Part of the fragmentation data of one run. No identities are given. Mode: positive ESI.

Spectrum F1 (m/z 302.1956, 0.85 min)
ProductMz & int (%) \\
84.084 & 22 \\
97.030 & 20 \\
102.092 & 51 \\
123.100 & 20 \\
141.063 & 25 \\
170.996 & 26 \\
172.063 & 19 \\
173.097 & 19 \\
185.126 & 26 \\
186.102 & 23 \\
197.131 & 23 \\
202.110 & 42 \\
230.038 & 20 \\
302.196 & 100 \\

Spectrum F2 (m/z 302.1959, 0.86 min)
ProductMz & int (%) \\
101.027 & 10 \\
102.092 & 32 \\
120.072 & 11 \\
127.083 & 11 \\
158.086 & 10 \\
183.112 & 14 \\
186.091 & 9 \\
186.116 & 13 \\
202.104 & 9 \\
211.110 & 11 \\
219.172 & 8 \\
284.123 & 11 \\
287.129 & 9 \\
302.197 & 100 \\

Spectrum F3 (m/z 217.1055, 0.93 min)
ProductMz & int (%) \\
120.081 & 3 \\
129.066 & 9 \\
131.971 & 7 \\
157.066 & 12 \\
157.088 & 7 \\
165.082 & 12 \\
174.091 & 11 \\
183.107 & 13 \\
186.127 & 11 \\
198.111 & 6 \\
198.958 & 6 \\
200.080 & 12 \\
217.103 & 100 \\

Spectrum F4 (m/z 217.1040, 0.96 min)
ProductMz & int (%) \\
110.070 & 15 \\
139.034 & 21 \\
152.072 & 11 \\
157.081 & 14 \\
170.091 & 15 \\
188.072 & 7 \\
198.043 & 20 \\
199.048 & 14 \\
201.115 & 19 \\
201.149 & 14 \\
217.102 & 100 \\

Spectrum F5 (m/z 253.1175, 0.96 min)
ProductMz & int (%) \\
106.040 & 17 \\
118.097 & 28 \\
141.162 & 21 \\
164.045 & 25 \\
166.080 & 18 \\
173.094 & 23 \\
182.082 & 29 \\
207.110 & 23 \\
218.094 & 17 \\
231.154 & 23 \\
234.949 & 25 \\
235.105 & 26 \\
236.945 & 21 \\
253.120 & 100 \\

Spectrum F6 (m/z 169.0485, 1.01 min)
ProductMz & int (%) \\
111.084 & 29 \\
133.069 & 19 \\
141.089 & 27 \\
169.048 & 100 \\

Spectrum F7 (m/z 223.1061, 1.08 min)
ProductMz & int (%) \\
101.057 & 23 \\
120.082 & 19 \\
133.090 & 24 \\
157.991 & 17 \\
165.838 & 15 \\
166.089 & 100 \\
167.097 & 32 \\
181.066 & 36 \\
182.079 & 14 \\
188.044 & 22 \\
206.080 & 18 \\
207.104 & 20 \\
223.104 & 61 \\

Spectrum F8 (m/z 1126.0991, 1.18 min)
ProductMz & int (%) \\
170.055 & 7 \\
188.069 & 41 \\
189.079 & 9 \\
205.064 & 7 \\
205.097 & 100 \\
205.186 & 10 \\
206.108 & 20 \\
267.027 & 7 \\
356.060 & 7 \\
506.146 & 8 \\
755.952 & 9 \\
789.993 & 7 \\
922.009 & 31 \\
923.022 & 10 \\

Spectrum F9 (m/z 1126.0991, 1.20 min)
ProductMz & int (%) \\
146.028 & 9 \\
171.064 & 11 \\
188.070 & 100 \\
189.072 & 14 \\
205.099 & 96 \\
206.099 & 16 \\
225.078 & 10 \\
341.934 & 12 \\
431.207 & 9 \\
790.003 & 14 \\
817.177 & 14 \\
884.495 & 11 \\
922.005 & 59 \\
923.002 & 19 \\

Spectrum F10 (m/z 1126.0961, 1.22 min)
ProductMz & int (%) \\
118.069 & 9 \\
175.033 & 8 \\
188.070 & 86 \\
189.074 & 8 \\
205.096 & 100 \\
206.096 & 23 \\
248.919 & 8 \\
261.308 & 10 \\
472.101 & 8 \\
677.980 & 8 \\
921.920 & 9 \\
922.006 & 49 \\
923.008 & 12 \\
999.433 & 9 \\

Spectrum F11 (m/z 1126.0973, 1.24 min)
ProductMz & int (%) \\
159.096 & 8 \\
188.070 & 79 \\
189.073 & 19 \\
205.097 & 100 \\
206.078 & 9 \\
206.099 & 31 \\
227.081 & 8 \\
413.903 & 8 \\
415.099 & 8 \\
585.061 & 7 \\
921.935 & 8 \\
922.007 & 39 \\
924.005 & 8 \\
949.235 & 7 \\

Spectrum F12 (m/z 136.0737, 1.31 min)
ProductMz & int (%) \\
136.075 & 100 \\
136.112 & 18 \\

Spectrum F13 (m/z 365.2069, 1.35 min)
ProductMz & int (%) \\
96.089 & 25 \\
128.054 & 29 \\
136.073 & 26 \\
146.038 & 33 \\
173.146 & 26 \\
188.071 & 100 \\
205.099 & 94 \\
206.100 & 49 \\
243.191 & 31 \\
251.094 & 50 \\
252.103 & 28 \\
259.169 & 39 \\
274.179 & 28 \\
349.139 & 27 \\

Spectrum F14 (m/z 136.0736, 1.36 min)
ProductMz & int (%) \\
136.073 & 100 \\
136.112 & 24 \\

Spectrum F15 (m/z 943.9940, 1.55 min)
ProductMz & int (%) \\
259.056 & 18 \\
341.095 & 16 \\
384.094 & 16 \\
401.180 & 19 \\
552.906 & 22 \\
603.050 & 27 \\
632.700 & 15 \\
672.070 & 15 \\
694.789 & 17 \\
736.526 & 21 \\
748.143 & 13 \\
766.281 & 18 \\
901.730 & 14 \\
943.992 & 100 \\

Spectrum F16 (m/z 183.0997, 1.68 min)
ProductMz & int (%) \\
95.049 & 22 \\
97.966 & 19 \\
107.952 & 17 \\
113.963 & 17 \\
123.047 & 15 \\
124.037 & 17 \\
125.050 & 16 \\
141.958 & 30 \\
148.973 & 17 \\
159.966 & 36 \\
160.040 & 20 \\
161.064 & 21 \\
177.979 & 20 \\
183.099 & 100 \\

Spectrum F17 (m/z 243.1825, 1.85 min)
ProductMz & int (%) \\
91.052 & 31 \\
96.083 & 24 \\
97.066 & 24 \\
102.093 & 56 \\
140.048 & 26 \\
145.050 & 27 \\
150.106 & 32 \\
162.085 & 25 \\
193.133 & 24 \\
195.062 & 25 \\
202.099 & 28 \\
225.072 & 30 \\
241.179 & 30 \\
243.182 & 100 \\

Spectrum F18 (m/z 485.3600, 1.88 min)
ProductMz & int (%) \\
102.093 & 21 \\
114.055 & 33 \\
123.049 & 21 \\
184.165 & 22 \\
185.052 & 21 \\
269.138 & 23 \\
281.094 & 22 \\
368.239 & 22 \\
404.657 & 24 \\
419.203 & 21 \\
426.139 & 22 \\
480.162 & 22 \\
480.515 & 28 \\
485.358 & 100 \\

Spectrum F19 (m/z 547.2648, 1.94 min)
ProductMz & int (%) \\
115.050 & 13 \\
216.125 & 19 \\
267.122 & 14 \\
272.161 & 13 \\
286.131 & 12 \\
308.027 & 12 \\
327.161 & 14 \\
349.127 & 12 \\
404.025 & 17 \\
415.165 & 12 \\
425.190 & 13 \\
525.772 & 13 \\
539.271 & 11 \\
547.266 & 100 \\

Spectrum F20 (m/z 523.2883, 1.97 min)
ProductMz & int (%) \\
102.067 & 22 \\
127.050 & 27 \\
196.115 & 25 \\
226.151 & 35 \\
299.144 & 23 \\
308.093 & 27 \\
341.220 & 23 \\
374.102 & 27 \\
416.168 & 24 \\
508.924 & 27 \\
515.504 & 27 \\
516.513 & 23 \\
521.222 & 29 \\
523.286 & 100 \\

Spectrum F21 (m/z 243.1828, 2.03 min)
ProductMz & int (%) \\
86.097 & 15 \\
95.078 & 2 \\
102.092 & 58 \\
102.119 & 2 \\
103.095 & 4 \\
123.116 & 16 \\
128.107 & 5 \\
176.120 & 2 \\
184.168 & 5 \\
224.066 & 2 \\
226.111 & 3 \\
236.079 & 2 \\
241.145 & 3 \\
243.183 & 100 \\

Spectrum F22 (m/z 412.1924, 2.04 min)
ProductMz & int (%) \\
95.061 & 22 \\
183.150 & 22 \\
211.096 & 20 \\
212.089 & 57 \\
215.110 & 23 \\
222.118 & 28 \\
223.095 & 100 \\
229.118 & 33 \\
245.076 & 44 \\
255.132 & 22 \\
289.174 & 22 \\
297.122 & 22 \\
372.767 & 28 \\
405.158 & 28 \\

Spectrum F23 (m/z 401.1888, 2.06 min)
ProductMz & int (%) \\
143.097 & 10 \\
171.114 & 12 \\
173.131 & 17 \\
187.123 & 11 \\
210.061 & 11 \\
212.089 & 100 \\
219.083 & 12 \\
225.117 & 14 \\
226.158 & 12 \\
234.073 & 15 \\
357.210 & 13 \\
359.257 & 11 \\
387.223 & 12 \\
393.664 & 16 \\

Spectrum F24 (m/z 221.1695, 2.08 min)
ProductMz & int (%) \\
85.082 & 20 \\
102.092 & 42 \\
110.062 & 25 \\
123.117 & 23 \\
128.106 & 17 \\
140.140 & 20 \\
143.066 & 17 \\
156.144 & 21 \\
167.073 & 20 \\
170.055 & 19 \\
198.972 & 20 \\
203.114 & 21 \\
209.023 & 19 \\
221.167 & 100 \\

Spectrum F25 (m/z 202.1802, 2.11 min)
ProductMz & int (%) \\
94.073 & 26 \\
95.084 & 29 \\
97.101 & 25 \\
106.928 & 25 \\
113.108 & 21 \\
139.078 & 35 \\
140.104 & 24 \\
155.080 & 27 \\
156.101 & 33 \\
156.124 & 24 \\
171.972 & 26 \\
184.138 & 25 \\
185.128 & 24 \\
202.177 & 100 \\

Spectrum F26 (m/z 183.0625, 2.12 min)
ProductMz & int (%) \\
97.972 & 46 \\
123.954 & 48 \\
124.954 & 39 \\
131.973 & 58 \\
132.051 & 44 \\
135.968 & 38 \\
141.937 & 39 \\
141.964 & 44 \\
147.082 & 39 \\
155.063 & 37 \\
159.966 & 56 \\
165.094 & 56 \\
177.981 & 77 \\
183.061 & 100 \\

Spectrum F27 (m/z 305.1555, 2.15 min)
ProductMz & int (%) \\
115.112 & 10 \\
123.074 & 9 \\
135.161 & 9 \\
137.060 & 26 \\
138.062 & 8 \\
149.095 & 8 \\
153.095 & 8 \\
167.048 & 7 \\
175.067 & 11 \\
213.090 & 10 \\
229.139 & 8 \\
271.186 & 10 \\
301.148 & 8 \\
305.158 & 100 \\

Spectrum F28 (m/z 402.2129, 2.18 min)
ProductMz & int (%) \\
123.122 & 23 \\
161.090 & 23 \\
161.138 & 22 \\
179.045 & 26 \\
181.084 & 21 \\
183.083 & 32 \\
196.106 & 23 \\
202.109 & 91 \\
203.109 & 23 \\
227.187 & 26 \\
243.129 & 22 \\
290.140 & 21 \\
307.213 & 21 \\
402.215 & 100 \\

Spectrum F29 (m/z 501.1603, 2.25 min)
ProductMz & int (%) \\
111.082 & 7 \\
153.036 & 7 \\
176.104 & 6 \\
184.070 & 9 \\
186.043 & 8 \\
281.105 & 9 \\
283.087 & 7 \\
317.121 & 7 \\
341.144 & 7 \\
363.064 & 7 \\
369.119 & 6 \\
444.184 & 6 \\
456.235 & 8 \\
501.159 & 100 \\

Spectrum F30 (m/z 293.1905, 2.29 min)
ProductMz & int (%) \\
102.091 & 68 \\
103.098 & 10 \\
123.116 & 12 \\
124.119 & 9 \\
145.049 & 8 \\
184.171 & 8 \\
193.137 & 26 \\
202.107 & 100 \\
228.120 & 9 \\
259.111 & 6 \\
274.179 & 6 \\
284.188 & 8 \\
291.101 & 6 \\
293.192 & 66 \\

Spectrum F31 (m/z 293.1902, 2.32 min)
ProductMz & int (%) \\
98.976 & 65 \\
102.092 & 100 \\
103.094 & 61 \\
123.117 & 47 \\
129.075 & 51 \\
146.050 & 60 \\
149.101 & 63 \\
202.108 & 93 \\
220.900 & 81 \\
237.041 & 51 \\
251.153 & 49 \\
269.065 & 63 \\
272.128 & 58 \\
274.027 & 53 \\

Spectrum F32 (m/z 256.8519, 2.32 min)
ProductMz & int (%) \\
81.074 & 24 \\
95.084 & 21 \\
102.092 & 100 \\
123.114 & 33 \\
145.051 & 25 \\
178.124 & 26 \\
183.051 & 24 \\
187.139 & 22 \\
197.129 & 21 \\
202.106 & 73 \\
241.149 & 20 \\
244.067 & 25 \\
246.113 & 29 \\
256.852 & 36 \\

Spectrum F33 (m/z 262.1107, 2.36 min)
ProductMz & int (%) \\
86.014 & 32 \\
103.053 & 23 \\
116.073 & 30 \\
120.079 & 26 \\
129.054 & 27 \\
132.993 & 24 \\
155.051 & 24 \\
157.070 & 38 \\
198.102 & 28 \\
209.115 & 32 \\
222.079 & 35 \\
244.142 & 30 \\
245.138 & 35 \\
262.109 & 100 \\

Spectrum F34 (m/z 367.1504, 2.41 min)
ProductMz & int (%) \\
94.042 & 9 \\
123.078 & 14 \\
139.048 & 42 \\
143.105 & 11 \\
147.079 & 11 \\
165.095 & 11 \\
165.157 & 14 \\
181.046 & 12 \\
181.135 & 10 \\
216.058 & 9 \\
243.048 & 10 \\
317.206 & 10 \\
354.273 & 10 \\
367.150 & 100 \\

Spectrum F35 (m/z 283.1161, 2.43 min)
ProductMz & int (%) \\
108.088 & 10 \\
140.107 & 10 \\
165.095 & 8 \\
167.069 & 8 \\
194.081 & 9 \\
195.089 & 8 \\
201.101 & 11 \\
211.110 & 9 \\
236.088 & 10 \\
259.025 & 12 \\
265.036 & 11 \\
265.141 & 18 \\
281.146 & 10 \\
283.115 & 100 \\

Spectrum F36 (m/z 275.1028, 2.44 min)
ProductMz & int (%) \\
95.088 & 27 \\
118.066 & 26 \\
130.065 & 24 \\
134.100 & 22 \\
159.094 & 59 \\
175.149 & 22 \\
184.075 & 32 \\
188.066 & 25 \\
202.087 & 100 \\
202.125 & 25 \\
203.086 & 49 \\
211.136 & 25 \\
222.062 & 21 \\
275.101 & 62 \\

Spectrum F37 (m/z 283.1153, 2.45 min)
ProductMz & int (%) \\
120.109 & 5 \\
130.049 & 5 \\
153.091 & 5 \\
157.083 & 7 \\
178.042 & 6 \\
223.105 & 5 \\
244.145 & 7 \\
247.135 & 11 \\
252.043 & 5 \\
261.089 & 6 \\
265.086 & 6 \\
273.141 & 5 \\
274.717 & 6 \\
283.116 & 100 \\

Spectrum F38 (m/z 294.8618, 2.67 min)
ProductMz & int (%) \\
95.092 & 35 \\
99.043 & 29 \\
102.092 & 32 \\
103.077 & 28 \\
123.119 & 100 \\
159.084 & 31 \\
180.117 & 30 \\
202.108 & 61 \\
216.120 & 44 \\
220.054 & 28 \\
245.157 & 35 \\
248.995 & 29 \\
277.114 & 28 \\
294.859 & 41 \\

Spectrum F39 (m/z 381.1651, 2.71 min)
ProductMz & int (%) \\
99.043 & 25 \\
140.057 & 24 \\
168.051 & 25 \\
179.109 & 34 \\
193.039 & 27 \\
202.074 & 28 \\
208.106 & 25 \\
318.187 & 50 \\
319.174 & 25 \\
345.146 & 31 \\
363.153 & 40 \\
363.197 & 27 \\
379.152 & 26 \\
381.167 & 100 \\

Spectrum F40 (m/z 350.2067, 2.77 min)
ProductMz & int (%) \\
86.099 & 31 \\
94.081 & 28 \\
95.090 & 30 \\
101.057 & 27 \\
113.062 & 26 \\
145.058 & 32 \\
150.097 & 29 \\
166.085 & 63 \\
184.130 & 29 \\
185.129 & 100 \\
217.125 & 27 \\
227.103 & 29 \\
237.115 & 31 \\
350.210 & 81 \\

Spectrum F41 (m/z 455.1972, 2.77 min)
ProductMz & int (%) \\
138.066 & 26 \\
174.054 & 26 \\
256.122 & 26 \\
280.139 & 29 \\
281.147 & 26 \\
299.062 & 28 \\
345.144 & 25 \\
400.494 & 35 \\
423.235 & 25 \\
437.182 & 26 \\
443.891 & 28 \\
452.255 & 24 \\
453.242 & 28 \\
455.201 & 100 \\

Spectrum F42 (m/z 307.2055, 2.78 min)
ProductMz & int (%) \\
102.091 & 100 \\
107.076 & 29 \\
123.117 & 71 \\
145.050 & 27 \\
165.121 & 30 \\
175.038 & 35 \\
188.069 & 23 \\
190.063 & 32 \\
190.110 & 24 \\
202.108 & 65 \\
230.138 & 90 \\
263.091 & 31 \\
284.107 & 31 \\
302.207 & 24 \\

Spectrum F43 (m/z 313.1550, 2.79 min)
ProductMz & int (%) \\
113.057 & 37 \\
120.080 & 100 \\
139.051 & 41 \\
166.086 & 56 \\
177.068 & 44 \\
222.023 & 41 \\
226.059 & 51 \\
238.143 & 37 \\
239.164 & 37 \\
279.141 & 39 \\
297.054 & 48 \\
303.132 & 41 \\
311.146 & 44 \\
311.178 & 61 \\

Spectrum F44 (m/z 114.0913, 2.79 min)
ProductMz & int (%) \\
114.091 & 100 \\
114.448 & 7 \\

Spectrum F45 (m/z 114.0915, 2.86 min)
ProductMz & int (%) \\
97.064 & 12 \\
114.092 & 100 \\

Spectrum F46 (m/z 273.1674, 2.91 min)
ProductMz & int (%) \\
127.080 & 11 \\
127.114 & 21 \\
128.011 & 26 \\
145.048 & 11 \\
151.072 & 16 \\
173.115 & 24 \\
193.128 & 16 \\
225.162 & 16 \\
229.105 & 17 \\
239.130 & 18 \\
256.058 & 16 \\
257.108 & 26 \\
271.058 & 18 \\
273.171 & 100 \\

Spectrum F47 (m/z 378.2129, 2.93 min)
ProductMz & int (%) \\
113.061 & 17 \\
119.058 & 18 \\
147.055 & 20 \\
147.121 & 17 \\
159.009 & 22 \\
165.052 & 18 \\
185.167 & 18 \\
223.037 & 22 \\
223.058 & 17 \\
248.132 & 21 \\
314.231 & 19 \\
342.694 & 21 \\
376.199 & 21 \\
378.212 & 100 \\

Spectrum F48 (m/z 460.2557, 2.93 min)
ProductMz & int (%) \\
86.088 & 20 \\
95.053 & 19 \\
102.093 & 43 \\
153.066 & 19 \\
159.060 & 23 \\
175.112 & 19 \\
231.030 & 23 \\
267.158 & 39 \\
273.116 & 20 \\
352.653 & 19 \\
398.103 & 23 \\
410.222 & 21 \\
412.160 & 19 \\
460.258 & 100 \\

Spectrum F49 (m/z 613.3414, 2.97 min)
ProductMz & int (%) \\
169.080 & 9 \\
213.152 & 11 \\
253.050 & 9 \\
267.156 & 18 \\
309.145 & 10 \\
312.102 & 9 \\
353.200 & 9 \\
356.154 & 9 \\
369.189 & 9 \\
369.227 & 14 \\
556.311 & 10 \\
559.514 & 12 \\
604.273 & 10 \\
613.339 & 100 \\

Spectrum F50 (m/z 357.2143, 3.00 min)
ProductMz & int (%) \\
81.067 & 18 \\
123.118 & 30 \\
124.123 & 24 \\
143.088 & 18 \\
187.109 & 17 \\
199.180 & 27 \\
202.107 & 34 \\
216.124 & 88 \\
217.125 & 18 \\
250.155 & 29 \\
261.040 & 29 \\
317.068 & 24 \\
324.215 & 22 \\
357.217 & 100 \\

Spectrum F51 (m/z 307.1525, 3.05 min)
ProductMz & int (%) \\
119.092 & 17 \\
155.048 & 16 \\
165.021 & 11 \\
177.091 & 14 \\
192.857 & 13 \\
236.030 & 11 \\
244.077 & 17 \\
244.173 & 11 \\
245.111 & 13 \\
289.181 & 13 \\
290.178 & 11 \\
305.039 & 13 \\
305.209 & 11 \\
307.150 & 100 \\

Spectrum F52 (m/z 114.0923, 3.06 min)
ProductMz & int (%) \\
114.091 & 100 \\

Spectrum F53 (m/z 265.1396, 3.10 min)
ProductMz & int (%) \\
97.065 & 38 \\
145.065 & 21 \\
155.108 & 23 \\
161.097 & 22 \\
179.116 & 26 \\
190.043 & 23 \\
191.106 & 49 \\
205.083 & 37 \\
209.072 & 21 \\
231.135 & 25 \\
237.145 & 25 \\
246.068 & 23 \\
249.154 & 38 \\
265.141 & 100 \\

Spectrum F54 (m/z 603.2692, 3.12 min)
ProductMz & int (%) \\
209.047 & 10 \\
210.051 & 4 \\
227.059 & 28 \\
245.068 & 28 \\
246.075 & 4 \\
263.080 & 20 \\
264.080 & 5 \\
281.089 & 5 \\
415.163 & 100 \\
416.166 & 23 \\
417.167 & 4 \\
433.172 & 14 \\
456.188 & 4 \\
600.323 & 4 \\

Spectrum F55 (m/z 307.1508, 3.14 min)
ProductMz & int (%) \\
116.069 & 7 \\
119.088 & 11 \\
135.085 & 11 \\
139.072 & 7 \\
143.083 & 7 \\
159.070 & 10 \\
184.100 & 9 \\
226.116 & 10 \\
231.096 & 9 \\
241.080 & 10 \\
273.137 & 8 \\
287.764 & 9 \\
289.142 & 9 \\
307.150 & 100 \\

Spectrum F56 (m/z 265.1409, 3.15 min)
ProductMz & int (%) \\
117.051 & 34 \\
137.024 & 28 \\
143.057 & 43 \\
151.111 & 40 \\
169.103 & 31 \\
175.080 & 29 \\
206.071 & 30 \\
209.115 & 32 \\
234.182 & 27 \\
236.213 & 29 \\
249.110 & 30 \\
249.162 & 31 \\
256.125 & 42 \\
265.139 & 100 \\

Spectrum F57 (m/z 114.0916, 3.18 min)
ProductMz & int (%) \\
113.066 & 17 \\
114.091 & 100 \\

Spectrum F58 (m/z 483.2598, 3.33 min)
ProductMz & int (%) \\
86.117 & 83 \\
156.080 & 77 \\
167.107 & 75 \\
183.091 & 88 \\
277.148 & 77 \\
287.170 & 77 \\
311.230 & 77 \\
317.142 & 85 \\
415.205 & 75 \\
454.247 & 75 \\
458.713 & 75 \\
468.280 & 88 \\
472.208 & 80 \\
481.239 & 100 \\

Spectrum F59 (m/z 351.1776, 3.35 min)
ProductMz & int (%) \\
113.059 & 13 \\
137.136 & 15 \\
223.090 & 18 \\
231.087 & 12 \\
248.113 & 12 \\
260.195 & 17 \\
262.139 & 12 \\
269.075 & 15 \\
272.121 & 15 \\
283.107 & 12 \\
293.198 & 22 \\
331.168 & 12 \\
332.224 & 12 \\
351.178 & 100 \\

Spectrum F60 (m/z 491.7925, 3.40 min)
ProductMz & int (%) \\
87.109 & 71 \\
89.060 & 60 \\
134.091 & 69 \\
163.115 & 69 \\
173.054 & 62 \\
194.117 & 67 \\
214.144 & 63 \\
298.173 & 69 \\
311.092 & 65 \\
345.171 & 88 \\
439.755 & 69 \\
477.764 & 94 \\
483.284 & 100 \\
483.786 & 75 \\

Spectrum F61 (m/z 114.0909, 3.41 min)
ProductMz & int (%) \\
97.010 & 15 \\
114.091 & 100 \\

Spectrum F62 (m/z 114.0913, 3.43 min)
ProductMz & int (%) \\
96.075 & 21 \\
114.092 & 100 \\

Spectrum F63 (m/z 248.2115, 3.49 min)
ProductMz & int (%) \\
79.054 & 44 \\
113.095 & 43 \\
117.090 & 41 \\
123.117 & 56 \\
123.140 & 48 \\
124.101 & 52 \\
161.128 & 46 \\
165.146 & 64 \\
197.047 & 41 \\
212.987 & 44 \\
213.161 & 43 \\
230.107 & 54 \\
246.212 & 51 \\
248.208 & 100 \\

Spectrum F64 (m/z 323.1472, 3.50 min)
ProductMz & int (%) \\
95.071 & 28 \\
125.102 & 31 \\
149.098 & 20 \\
157.016 & 18 \\
161.105 & 23 \\
164.117 & 22 \\
165.134 & 18 \\
181.092 & 18 \\
201.082 & 24 \\
217.119 & 21 \\
237.139 & 22 \\
249.080 & 20 \\
271.101 & 22 \\
323.146 & 100 \\

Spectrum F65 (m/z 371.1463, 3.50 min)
ProductMz & int (%) \\
160.971 & 18 \\
183.083 & 21 \\
184.108 & 21 \\
221.149 & 17 \\
245.111 & 20 \\
253.103 & 17 \\
271.196 & 17 \\
297.153 & 19 \\
297.194 & 24 \\
308.219 & 17 \\
341.312 & 22 \\
351.180 & 19 \\
369.209 & 18 \\
371.147 & 100 \\

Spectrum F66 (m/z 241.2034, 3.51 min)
ProductMz & int (%) \\
81.065 & 13 \\
91.054 & 12 \\
96.089 & 11 \\
98.098 & 10 \\
121.039 & 10 \\
121.098 & 10 \\
123.080 & 13 \\
123.116 & 35 \\
124.118 & 12 \\
131.090 & 15 \\
140.144 & 29 \\
163.024 & 12 \\
217.019 & 10 \\
241.203 & 100 \\

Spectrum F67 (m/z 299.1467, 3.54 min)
ProductMz & int (%) \\
129.050 & 24 \\
151.104 & 39 \\
153.078 & 30 \\
167.100 & 26 \\
178.177 & 25 \\
199.098 & 27 \\
225.105 & 25 \\
239.090 & 24 \\
247.075 & 31 \\
263.059 & 29 \\
263.082 & 24 \\
264.226 & 31 \\
283.174 & 26 \\
299.148 & 100 \\

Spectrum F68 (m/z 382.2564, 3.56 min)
ProductMz & int (%) \\
137.092 & 11 \\
172.087 & 9 \\
175.075 & 9 \\
180.085 & 9 \\
187.027 & 10 \\
191.102 & 10 \\
209.032 & 9 \\
222.181 & 10 \\
228.148 & 12 \\
251.165 & 10 \\
262.219 & 10 \\
290.215 & 26 \\
380.222 & 9 \\
382.261 & 100 \\

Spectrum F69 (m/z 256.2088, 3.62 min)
ProductMz & int (%) \\
88.079 & 83 \\
124.108 & 63 \\
167.064 & 66 \\
170.154 & 66 \\
172.940 & 100 \\
182.058 & 61 \\
203.129 & 63 \\
210.113 & 85 \\
221.119 & 61 \\
223.170 & 66 \\
237.136 & 100 \\
239.119 & 61 \\
247.076 & 61 \\
256.205 & 88 \\

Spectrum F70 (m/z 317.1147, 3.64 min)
ProductMz & int (%) \\
107.050 & 28 \\
107.070 & 33 \\
141.030 & 34 \\
170.997 & 22 \\
171.101 & 21 \\
205.160 & 21 \\
237.027 & 27 \\
263.158 & 32 \\
278.060 & 20 \\
282.204 & 20 \\
302.117 & 25 \\
315.138 & 20 \\
315.177 & 24 \\
317.114 & 100 \\

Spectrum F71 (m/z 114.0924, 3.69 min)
ProductMz & int (%) \\
96.081 & 18 \\
114.092 & 100 \\

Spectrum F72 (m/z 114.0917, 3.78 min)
ProductMz & int (%) \\
114.091 & 100 \\

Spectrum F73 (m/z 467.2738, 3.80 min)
ProductMz & int (%) \\
139.046 & 13 \\
163.042 & 10 \\
179.103 & 12 \\
243.128 & 16 \\
263.166 & 10 \\
267.119 & 14 \\
369.242 & 12 \\
391.160 & 11 \\
391.215 & 13 \\
450.259 & 14 \\
460.735 & 11 \\
465.252 & 24 \\
465.287 & 11 \\
467.274 & 100 \\

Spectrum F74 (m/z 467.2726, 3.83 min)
ProductMz & int (%) \\
80.029 & 15 \\
93.070 & 18 \\
95.089 & 19 \\
97.028 & 15 \\
125.099 & 15 \\
257.127 & 19 \\
293.215 & 20 \\
349.164 & 20 \\
415.035 & 15 \\
423.242 & 15 \\
449.259 & 19 \\
465.201 & 31 \\
465.238 & 21 \\
467.272 & 100 \\

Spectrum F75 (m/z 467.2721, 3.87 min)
ProductMz & int (%) \\
99.043 & 13 \\
139.050 & 21 \\
140.060 & 12 \\
205.117 & 14 \\
220.072 & 14 \\
251.171 & 13 \\
257.066 & 13 \\
267.154 & 19 \\
334.193 & 15 \\
431.217 & 14 \\
449.260 & 19 \\
465.232 & 20 \\
465.259 & 41 \\
467.273 & 100 \\

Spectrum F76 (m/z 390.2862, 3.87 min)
ProductMz & int (%) \\
76.039 & 47 \\
97.105 & 54 \\
107.090 & 51 \\
122.107 & 51 \\
135.080 & 47 \\
171.103 & 41 \\
199.110 & 50 \\
217.144 & 44 \\
231.117 & 66 \\
264.068 & 44 \\
268.203 & 43 \\
336.247 & 46 \\
354.209 & 44 \\
372.285 & 100 \\

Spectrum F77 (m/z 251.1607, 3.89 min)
ProductMz & int (%) \\
101.061 & 5 \\
117.092 & 6 \\
125.059 & 7 \\
139.053 & 9 \\
170.128 & 8 \\
189.125 & 8 \\
193.194 & 11 \\
227.967 & 9 \\
229.018 & 7 \\
229.096 & 6 \\
230.107 & 6 \\
233.156 & 12 \\
251.161 & 100 \\

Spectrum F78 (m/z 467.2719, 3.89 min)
ProductMz & int (%) \\
97.095 & 22 \\
125.097 & 20 \\
135.112 & 20 \\
139.057 & 18 \\
143.059 & 24 \\
169.103 & 20 \\
245.152 & 20 \\
251.166 & 23 \\
327.078 & 20 \\
351.191 & 30 \\
381.172 & 19 \\
445.192 & 23 \\
465.238 & 24 \\
467.275 & 100 \\

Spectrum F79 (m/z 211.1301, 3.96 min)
ProductMz & int (%) \\
93.070 & 13 \\
105.038 & 12 \\
133.099 & 10 \\
135.117 & 10 \\
149.065 & 10 \\
165.082 & 10 \\
175.141 & 8 \\
176.980 & 7 \\
209.075 & 5 \\
211.130 & 100 \\

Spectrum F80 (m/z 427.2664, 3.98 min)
ProductMz & int (%) \\
109.068 & 10 \\
123.118 & 11 \\
183.104 & 10 \\
201.048 & 10 \\
207.105 & 13 \\
229.045 & 11 \\
237.102 & 10 \\
247.060 & 10 \\
351.210 & 10 \\
397.114 & 12 \\
402.230 & 12 \\
409.229 & 15 \\
425.231 & 11 \\
427.269 & 100 \\

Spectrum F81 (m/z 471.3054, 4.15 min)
ProductMz & int (%) \\
109.063 & 24 \\
111.075 & 33 \\
126.097 & 24 \\
179.106 & 24 \\
196.131 & 23 \\
212.159 & 24 \\
265.156 & 22 \\
323.114 & 27 \\
414.844 & 21 \\
427.208 & 24 \\
439.242 & 27 \\
453.258 & 24 \\
469.239 & 22 \\
471.310 & 100 \\

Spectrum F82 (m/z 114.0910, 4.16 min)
ProductMz & int (%) \\
114.092 & 100 \\

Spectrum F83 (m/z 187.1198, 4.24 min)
ProductMz & int (%) \\
126.099 & 17 \\
133.065 & 13 \\
143.995 & 5 \\
157.026 & 13 \\
163.118 & 16 \\
166.077 & 17 \\
181.129 & 18 \\
187.120 & 100 \\

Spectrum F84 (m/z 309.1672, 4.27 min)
ProductMz & int (%) \\
117.086 & 15 \\
127.038 & 15 \\
160.068 & 16 \\
176.075 & 14 \\
182.087 & 21 \\
233.181 & 15 \\
246.047 & 16 \\
255.100 & 16 \\
273.159 & 15 \\
289.086 & 16 \\
293.215 & 18 \\
302.205 & 16 \\
307.149 & 19 \\
309.166 & 100 \\

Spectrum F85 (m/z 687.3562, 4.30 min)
ProductMz & int (%) \\
227.056 & 15 \\
245.071 & 21 \\
255.088 & 15 \\
263.082 & 11 \\
264.080 & 13 \\
273.103 & 29 \\
291.111 & 35 \\
301.096 & 18 \\
471.190 & 100 \\
471.224 & 60 \\
472.194 & 22 \\
472.217 & 21 \\
472.223 & 19 \\
473.226 & 10 \\

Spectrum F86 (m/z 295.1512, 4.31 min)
ProductMz & int (%) \\
109.068 & 8 \\
125.061 & 10 \\
145.086 & 8 \\
174.128 & 9 \\
181.078 & 8 \\
193.050 & 8 \\
209.127 & 10 \\
259.162 & 8 \\
264.123 & 7 \\
276.161 & 9 \\
277.171 & 7 \\
279.171 & 9 \\
293.178 & 8 \\
295.151 & 100 \\

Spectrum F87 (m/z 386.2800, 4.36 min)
ProductMz & int (%) \\
99.018 & 17 \\
99.041 & 19 \\
136.086 & 32 \\
137.059 & 18 \\
182.092 & 37 \\
204.157 & 18 \\
275.161 & 18 \\
331.218 & 22 \\
340.282 & 20 \\
353.026 & 19 \\
365.687 & 25 \\
366.106 & 21 \\
380.150 & 18 \\
386.277 & 100 \\

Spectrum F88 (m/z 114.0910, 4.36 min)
ProductMz & int (%) \\
113.061 & 20 \\
114.060 & 27 \\
114.091 & 100 \\

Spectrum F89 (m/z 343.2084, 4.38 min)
ProductMz & int (%) \\
99.041 & 23 \\
116.106 & 24 \\
123.116 & 24 \\
137.090 & 26 \\
149.130 & 22 \\
154.132 & 23 \\
163.080 & 24 \\
215.140 & 26 \\
228.133 & 28 \\
233.193 & 25 \\
256.049 & 32 \\
327.223 & 23 \\
341.165 & 29 \\
343.209 & 100 \\

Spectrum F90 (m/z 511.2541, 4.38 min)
ProductMz & int (%) \\
118.992 & 21 \\
161.074 & 18 \\
162.097 & 19 \\
179.069 & 18 \\
209.156 & 23 \\
221.140 & 26 \\
295.111 & 20 \\
319.092 & 24 \\
440.152 & 18 \\
442.491 & 22 \\
504.258 & 27 \\
509.275 & 20 \\
509.316 & 33 \\
511.256 & 100 \\

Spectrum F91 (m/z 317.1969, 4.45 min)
ProductMz & int (%) \\
103.053 & 65 \\
111.116 & 67 \\
129.092 & 65 \\
136.110 & 67 \\
155.031 & 76 \\
157.116 & 61 \\
173.128 & 61 \\
175.091 & 100 \\
182.026 & 69 \\
191.037 & 83 \\
226.086 & 59 \\
261.038 & 61 \\
299.181 & 67 \\
315.255 & 67 \\

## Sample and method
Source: Homo sapiens
Mass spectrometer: maXis
Study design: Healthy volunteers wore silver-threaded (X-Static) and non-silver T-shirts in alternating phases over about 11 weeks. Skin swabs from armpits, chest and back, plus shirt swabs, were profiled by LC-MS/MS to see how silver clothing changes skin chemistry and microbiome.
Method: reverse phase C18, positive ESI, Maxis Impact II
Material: skin swab, upper back
Clinical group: healthy
Time: Week 8
Study: Lululemon clothes study
Keywords: clothes, beauty
Accession: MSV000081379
